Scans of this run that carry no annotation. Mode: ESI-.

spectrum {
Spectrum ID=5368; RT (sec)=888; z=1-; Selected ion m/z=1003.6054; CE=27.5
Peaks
146.9397 999
91.9782 952
91.9723 716
796.7164 476
953.7480 465
968.7249 402
230.2373 389
72.9815 387
147.1298 381
105.0291 373
}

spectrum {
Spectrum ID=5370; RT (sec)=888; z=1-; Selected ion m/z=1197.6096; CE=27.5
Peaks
112.9871 999
91.9746 624
248.9615 230
127.8800 144
271.0003 143
442.0116 140
221.9673 134
313.0466 130
}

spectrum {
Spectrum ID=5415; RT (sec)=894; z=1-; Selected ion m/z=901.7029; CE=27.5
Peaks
797.6549 999
89.0251 995
91.9779 306
168.0442 301
78.9596 135
770.3125 102
215.0126 96
103.8573 93
261.0643 91
401.3911 91
}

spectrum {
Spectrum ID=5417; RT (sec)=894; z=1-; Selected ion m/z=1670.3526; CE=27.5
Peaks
797.6553 999
798.6584 825
168.0441 138
}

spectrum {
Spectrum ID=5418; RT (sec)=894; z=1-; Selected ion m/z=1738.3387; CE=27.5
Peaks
797.6538 999
798.6609 533
168.0438 109
1372.7214 60
1522.7406 59
739.8981 54
1061.0593 48
372.9867 43
261.2635 38
278.1635 36
}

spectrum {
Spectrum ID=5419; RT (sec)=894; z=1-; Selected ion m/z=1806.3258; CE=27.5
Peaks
797.6523 999
798.6566 593
755.2737 111
180.9742 98
183.2107 64
132.8788 61
}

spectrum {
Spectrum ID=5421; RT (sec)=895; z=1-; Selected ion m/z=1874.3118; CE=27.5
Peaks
797.6515 999
1345.6744 260
180.9750 195
168.0462 148
141.0219 125
}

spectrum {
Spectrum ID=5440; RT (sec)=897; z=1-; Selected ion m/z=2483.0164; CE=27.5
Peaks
797.6565 999
1742.5811 117
448.4024 100
475.0057 93
239.3357 86
237.8114 79
195.5346 72
175.3721 66
170.1336 58
}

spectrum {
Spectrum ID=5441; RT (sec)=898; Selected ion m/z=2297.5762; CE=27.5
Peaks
1483.9204 999
306.0832 676
1482.9012 582
1176.8137 230
327.5020 204
834.0100 200
817.2724 190
307.4135 181
323.6400 134
174.0998 132
}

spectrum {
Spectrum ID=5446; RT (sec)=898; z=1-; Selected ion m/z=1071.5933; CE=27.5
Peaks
91.9748 999
448.7119 251
305.2928 220
304.0722 213
}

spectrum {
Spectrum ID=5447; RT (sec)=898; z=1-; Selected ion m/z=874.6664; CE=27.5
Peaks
61.9884 999
303.2334 158
797.6564 125
91.9741 124
309.2821 102
91.9796 58
350.6695 52
142.9907 46
}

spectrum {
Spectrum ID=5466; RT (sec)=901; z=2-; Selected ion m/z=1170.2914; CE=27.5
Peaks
2212.8623 999
707.2916 909
1407.4575 886
851.1769 732
637.1309 639
320.3368 639
413.8788 622
239.8560 529
174.5233 489
}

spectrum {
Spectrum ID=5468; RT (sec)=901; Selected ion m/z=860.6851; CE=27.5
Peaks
309.2800 999
283.2645 382
800.6625 286
168.0444 119
508.3432 38
78.9598 37
91.9762 36
799.6678 33
281.2496 30
170.0489 24
}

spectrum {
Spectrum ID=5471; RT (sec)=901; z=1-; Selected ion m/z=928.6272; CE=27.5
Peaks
112.9871 999
91.9743 369
854.1030 114
813.8189 106
725.1010 101
922.0087 95
752.9070 93
262.0872 78
96.0929 67
}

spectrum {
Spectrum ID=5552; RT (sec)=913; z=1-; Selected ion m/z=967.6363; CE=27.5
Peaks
112.9872 999
771.6398 156
91.9758 134
180.9743 41
884.9128 29
586.3201 27
338.1946 25
149.0124 23
138.1623 22
}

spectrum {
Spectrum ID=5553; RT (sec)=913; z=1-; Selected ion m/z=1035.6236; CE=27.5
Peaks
112.9872 999
91.9777 128
180.9737 83
91.9713 63
519.5466 46
314.8863 38
105.0451 37
372.8517 36
}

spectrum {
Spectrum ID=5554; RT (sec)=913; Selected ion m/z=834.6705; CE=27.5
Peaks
283.2645 999
774.6486 199
168.0443 121
91.9749 92
78.9595 35
508.3401 34
283.2321 34
255.2340 30
773.6405 26
283.2968 25
}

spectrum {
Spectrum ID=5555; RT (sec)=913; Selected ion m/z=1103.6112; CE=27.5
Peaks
112.9871 999
236.1059 916
221.1555 562
293.1754 281
91.9749 196
180.9742 118
248.9614 114
237.1089 113
294.1774 98
220.1465 98
}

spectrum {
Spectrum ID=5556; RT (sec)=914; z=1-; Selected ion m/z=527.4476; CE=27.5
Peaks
527.4476 999
91.9749 60
437.1085 15
194.0830 14
196.2099 13
213.2452 13
58.9918 11
}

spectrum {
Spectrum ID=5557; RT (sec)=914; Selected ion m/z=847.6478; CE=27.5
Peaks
91.9762 999
171.0652 384
798.7839 354
623.8076 346
512.6977 320
512.8615 310
247.7280 251
}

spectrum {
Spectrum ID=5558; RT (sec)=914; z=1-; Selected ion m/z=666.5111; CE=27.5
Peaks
241.2180 999
91.9775 379
152.9971 348
288.2920 324
377.2108 146
91.9712 123
78.9594 107
600.7746 97
67.0016 81
160.9178 76
}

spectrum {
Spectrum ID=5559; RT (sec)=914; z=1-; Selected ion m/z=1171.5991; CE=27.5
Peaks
112.9872 999
91.9744 651
248.9596 256
180.9743 214
343.3656 140
541.0550 140
771.2556 137
405.8963 130
1107.3993 128
460.1061 124
}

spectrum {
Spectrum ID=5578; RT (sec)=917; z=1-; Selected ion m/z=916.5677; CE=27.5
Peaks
303.2326 999
91.9750 631
780.5956 202
238.9930 152
129.9770 148
176.0575 142
128.9108 130
294.9717 111
}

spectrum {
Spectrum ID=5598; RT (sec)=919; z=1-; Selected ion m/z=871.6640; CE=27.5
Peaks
61.9883 999
91.9738 57
}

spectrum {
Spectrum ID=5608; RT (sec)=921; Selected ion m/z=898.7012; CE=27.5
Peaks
89.0250 999
91.9766 201
223.6067 52
110.2024 42
156.5682 42
107.4398 40
286.3853 39
70.5563 36
66.4531 34
}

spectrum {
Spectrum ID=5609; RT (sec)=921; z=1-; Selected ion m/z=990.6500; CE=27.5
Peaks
91.9755 999
112.9877 662
285.0779 232
124.0008 173
132.1481 161
87.1092 158
132.1687 156
}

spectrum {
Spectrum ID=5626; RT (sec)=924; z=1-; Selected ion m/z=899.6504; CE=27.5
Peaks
112.9871 999
89.0249 258
771.6378 131
91.9773 128
307.3759 54
68.0288 48
}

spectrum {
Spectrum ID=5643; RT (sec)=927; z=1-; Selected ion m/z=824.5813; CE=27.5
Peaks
279.2330 999
91.9739 131
756.5943 112
494.3633 66
279.2618 46
623.5510 37
476.3539 36
267.7552 33
78.0436 32
625.1328 32
}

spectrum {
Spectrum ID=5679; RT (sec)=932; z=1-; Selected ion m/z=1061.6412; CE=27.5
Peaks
112.9872 999
91.9736 198
180.9740 110
547.5534 47
376.1021 44
}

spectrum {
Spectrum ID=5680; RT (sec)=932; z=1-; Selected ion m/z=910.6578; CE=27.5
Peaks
303.2329 999
339.3271 349
91.9776 307
126.9366 173
91.9715 161
126.9060 92
470.4872 90
259.2437 85
137.1342 79
204.0340 74
}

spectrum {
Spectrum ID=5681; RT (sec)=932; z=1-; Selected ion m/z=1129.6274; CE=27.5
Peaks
112.9872 999
91.9766 419
248.9615 144
180.9731 122
296.8052 76
304.8077 74
416.7612 69
}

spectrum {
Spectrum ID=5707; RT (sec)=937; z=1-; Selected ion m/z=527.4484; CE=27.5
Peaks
527.4473 999
527.6113 7
527.2821 7
527.5792 6
527.3160 5
}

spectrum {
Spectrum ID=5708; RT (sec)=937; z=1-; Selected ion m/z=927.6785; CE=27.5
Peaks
112.9871 999
91.9736 307
799.6694 201
440.4825 94
588.0461 84
276.2520 81
895.4306 76
490.3918 76
106.8623 74
275.9036 70
}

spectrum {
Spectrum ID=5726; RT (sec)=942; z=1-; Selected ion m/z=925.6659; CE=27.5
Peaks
112.9872 999
91.9727 218
797.6554 157
91.9789 109
141.9736 53
168.0438 44
454.9380 41
}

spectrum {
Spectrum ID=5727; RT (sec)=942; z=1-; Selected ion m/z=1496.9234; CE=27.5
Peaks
306.0834 999
1496.9045 724
158.0469 195
1189.8328 178
734.5998 150
706.4292 149
609.4515 133
183.7908 130
564.2946 123
}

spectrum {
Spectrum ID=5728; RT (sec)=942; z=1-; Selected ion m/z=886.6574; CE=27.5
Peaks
279.2331 999
339.3271 342
91.9772 293
791.4125 93
831.6672 92
682.6653 87
366.9663 81
72.0600 74
120.8972 74
85.9454 71
}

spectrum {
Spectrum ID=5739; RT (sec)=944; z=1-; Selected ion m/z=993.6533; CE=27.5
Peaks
112.9872 999
91.9784 323
797.6581 198
91.9721 151
632.8246 121
583.1769 116
896.8906 108
360.1885 108
349.2582 106
830.7066 103
}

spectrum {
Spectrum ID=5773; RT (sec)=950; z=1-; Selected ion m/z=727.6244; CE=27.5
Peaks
61.9883 999
91.9779 196
279.2332 125
284.2451 94
61.9373 82
75.9277 80
111.0596 75
75.0254 75
}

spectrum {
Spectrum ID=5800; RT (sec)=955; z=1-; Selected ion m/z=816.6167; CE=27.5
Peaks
281.2486 999
91.9736 211
281.2177 83
816.6237 66
98.9865 59
552.3685 58
135.0197 51
169.1942 46
77.9857 44
}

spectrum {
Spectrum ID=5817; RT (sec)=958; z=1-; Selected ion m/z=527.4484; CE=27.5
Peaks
527.4468 999
91.9726 145
91.9786 105
328.0734 59
105.9212 53
114.1210 53
127.0236 52
187.8002 48
87.8668 48
61.0616 44
}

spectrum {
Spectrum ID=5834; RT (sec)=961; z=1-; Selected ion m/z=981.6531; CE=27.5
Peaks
112.9872 999
785.6551 183
168.0443 35
91.9728 32
180.9750 29
}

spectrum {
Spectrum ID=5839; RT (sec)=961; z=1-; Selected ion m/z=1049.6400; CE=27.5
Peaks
112.9872 999
91.9767 132
180.9744 81
785.6435 49
891.7566 29
209.0665 27
140.1125 25
274.0865 24
964.6740 24
395.1879 24
}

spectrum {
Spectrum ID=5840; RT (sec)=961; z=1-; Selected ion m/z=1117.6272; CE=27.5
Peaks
112.9872 999
180.9744 207
91.9758 177
248.9620 163
764.7223 40
290.7285 33
171.9692 31
}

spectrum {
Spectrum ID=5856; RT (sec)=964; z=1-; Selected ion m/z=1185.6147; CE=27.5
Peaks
112.9871 999
91.9734 366
180.9741 323
248.9603 253
91.9796 142
158.8025 74
133.9865 67
174.9806 63
92.9973 57
}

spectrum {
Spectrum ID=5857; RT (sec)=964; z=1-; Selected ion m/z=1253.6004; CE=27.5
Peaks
112.9872 999
248.9615 529
180.9746 269
91.9739 233
658.6140 94
629.8991 93
1015.9080 86
261.2432 83
433.9295 78
125.1586 76
}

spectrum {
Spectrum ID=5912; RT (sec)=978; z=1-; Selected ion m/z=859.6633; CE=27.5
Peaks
61.9882 999
799.6708 169
91.9735 127
168.0450 49
178.9928 45
298.7854 38
694.0378 38
339.7747 36
198.0771 35
76.9605 30
}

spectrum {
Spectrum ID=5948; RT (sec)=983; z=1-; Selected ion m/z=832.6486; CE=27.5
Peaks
303.2353 999
91.9754 680
281.2487 663
772.6490 302
283.2409 302
604.9815 247
466.6683 245
506.3465 216
227.8088 214
189.2423 210
}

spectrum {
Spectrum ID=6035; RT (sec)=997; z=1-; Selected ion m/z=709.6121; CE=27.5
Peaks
61.9883 999
91.9780 128
91.9721 97
374.1613 55
518.5340 52
359.9813 50
115.1005 45
60.8890 44
51.9850 41
}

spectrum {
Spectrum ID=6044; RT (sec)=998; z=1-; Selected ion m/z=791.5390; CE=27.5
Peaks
91.9754 999
81.8775 257
416.9370 217
548.3807 210
142.9827 196
592.9042 188
210.2666 183
}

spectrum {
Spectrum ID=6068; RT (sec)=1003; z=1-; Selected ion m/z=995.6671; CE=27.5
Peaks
112.9872 999
799.6711 196
91.9749 74
180.9745 27
168.0445 22
}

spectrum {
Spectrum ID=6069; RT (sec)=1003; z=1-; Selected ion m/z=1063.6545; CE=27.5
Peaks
112.9872 999
91.9750 103
180.9740 96
799.6672 36
248.9582 22
}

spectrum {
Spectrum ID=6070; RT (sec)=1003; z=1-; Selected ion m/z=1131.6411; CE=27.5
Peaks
112.9872 999
180.9739 219
91.9777 115
248.9608 110
91.9714 37
591.3137 29
514.8374 28
160.8599 27
628.7829 26
402.6595 26
}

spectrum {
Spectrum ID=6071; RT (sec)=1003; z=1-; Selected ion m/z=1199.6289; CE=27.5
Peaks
112.9872 999
248.9609 322
180.9748 178
91.9730 139
791.7057 49
386.0132 46
590.4302 44
333.0353 41
467.8918 41
}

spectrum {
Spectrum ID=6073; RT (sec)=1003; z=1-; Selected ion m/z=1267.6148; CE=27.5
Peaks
112.9871 999
248.9598 307
180.9744 272
91.9774 112
137.9532 78
226.0690 66
686.7982 64
326.9856 60
486.6762 59
399.0832 58
}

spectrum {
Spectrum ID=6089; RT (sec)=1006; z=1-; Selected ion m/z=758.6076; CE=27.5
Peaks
281.2487 999
91.9737 337
180.1184 100
494.3585 98
530.1760 79
146.1190 76
146.8998 72
291.3256 71
59.0151 67
}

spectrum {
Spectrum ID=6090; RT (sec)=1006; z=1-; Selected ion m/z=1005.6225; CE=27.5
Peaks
91.9756 999
146.9399 942
102.9501 529
930.6534 449
998.7720 336
578.0947 320
394.3212 304
82.9231 290
}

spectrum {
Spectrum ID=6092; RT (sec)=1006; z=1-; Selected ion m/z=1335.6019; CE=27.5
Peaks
112.9870 999
248.9622 712
180.9735 281
844.3650 165
1326.9503 161
98.8514 146
722.8625 140
104.0317 117
}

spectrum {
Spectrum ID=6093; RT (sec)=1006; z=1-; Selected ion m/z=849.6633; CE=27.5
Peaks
799.6678 999
168.0444 477
91.9743 461
78.9592 112
376.3690 108
239.8910 91
213.2184 88
}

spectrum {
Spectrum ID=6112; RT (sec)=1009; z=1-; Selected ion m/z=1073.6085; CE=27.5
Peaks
91.9773 999
743.2563 259
783.3949 231
1025.4875 227
146.9400 219
396.0361 209
127.8766 201
106.0505 192
131.1227 190
363.2034 186
}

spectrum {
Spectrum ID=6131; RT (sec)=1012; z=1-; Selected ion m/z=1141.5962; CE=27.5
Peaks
91.9737 999
570.8193 296
346.2538 287
957.2726 286
109.0428 271
370.4115 257
359.3671 238
}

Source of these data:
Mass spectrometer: Thermo Q Exactive Orbitrap
Run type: pooled QC
This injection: material: Blood (plasma); chromatography: Reversed phase; Thermo Acclaim C30 (150 x 2.1mm,3um)
Project: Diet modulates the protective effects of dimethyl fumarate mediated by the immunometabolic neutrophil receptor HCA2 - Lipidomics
